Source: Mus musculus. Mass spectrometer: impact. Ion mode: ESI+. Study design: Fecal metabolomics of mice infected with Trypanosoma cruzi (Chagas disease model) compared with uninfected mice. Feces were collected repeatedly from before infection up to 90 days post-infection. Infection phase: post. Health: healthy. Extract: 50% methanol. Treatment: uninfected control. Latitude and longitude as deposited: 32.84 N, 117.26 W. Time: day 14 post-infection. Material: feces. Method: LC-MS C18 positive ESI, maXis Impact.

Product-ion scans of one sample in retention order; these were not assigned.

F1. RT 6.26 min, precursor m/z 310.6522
159.1209 162
202.0211 171
220.0320 341
222.0462 190
230.0166 146
238.0425 460
240.0582 305
248.0255 451
266.0367 999
284.0479 225

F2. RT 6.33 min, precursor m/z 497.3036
184.0771 157
195.0059 92
335.1922 97
353.2043 75
367.2179 211
385.2302 72
461.2935 153
461.7948 117
495.3107 999
497.3022 633

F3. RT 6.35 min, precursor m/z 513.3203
124.0444 19
371.1840 18
413.2343 54
493.2900 62
494.2968 29
495.3040 26
510.2859 20
511.3051 398
513.3203 999

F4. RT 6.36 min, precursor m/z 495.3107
165.0915 94
184.0776 83
327.1939 65
333.2431 58
367.2195 118
411.2529 91
461.2946 95
461.7960 87
493.3118 53
495.3091 999

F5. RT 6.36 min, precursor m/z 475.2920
159.1217 85
165.0948 299
306.2813 999
307.2860 94
413.2414 86
439.2793 115
472.3692 91
473.3255 155
473.3632 89
475.2893 883

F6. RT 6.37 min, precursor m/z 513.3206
124.0428 13
329.1733 12
411.2466 13
413.2325 24
493.2946 45
494.2999 15
511.3056 274
513.3206 999

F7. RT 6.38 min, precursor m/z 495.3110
165.0950 91
184.0758 51
327.1932 68
353.2050 63
367.2184 110
385.2300 44
411.2552 72
461.3027 78
477.3015 42
495.3104 999

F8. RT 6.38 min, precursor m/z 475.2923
107.0909 83
135.1203 84
149.1356 78
165.0956 309
306.2827 999
307.2887 204
439.2789 89
449.2609 173
473.3234 114
475.2932 620

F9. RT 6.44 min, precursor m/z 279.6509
81.0755 238
95.0903 200
104.1110 473
131.0066 201
136.9342 438
154.9455 216
180.9615 262
184.0764 999
198.9719 246
235.0009 313

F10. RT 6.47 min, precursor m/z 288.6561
119.0860 65
133.1050 70
139.0348 61
184.0775 53
209.0822 53
218.0601 126
233.0849 999
234.0891 130

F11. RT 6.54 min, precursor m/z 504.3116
103.0809 34
131.0750 89
195.0057 61
449.2587 42
468.3023 307
468.8047 185
469.2997 101
501.3548 48
502.3528 60
504.3109 999

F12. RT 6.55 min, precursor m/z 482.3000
131.0738 76
147.1193 40
201.0983 47
307.2832 78
308.2974 999
309.3023 231
446.2899 215
446.7870 137
482.2983 803
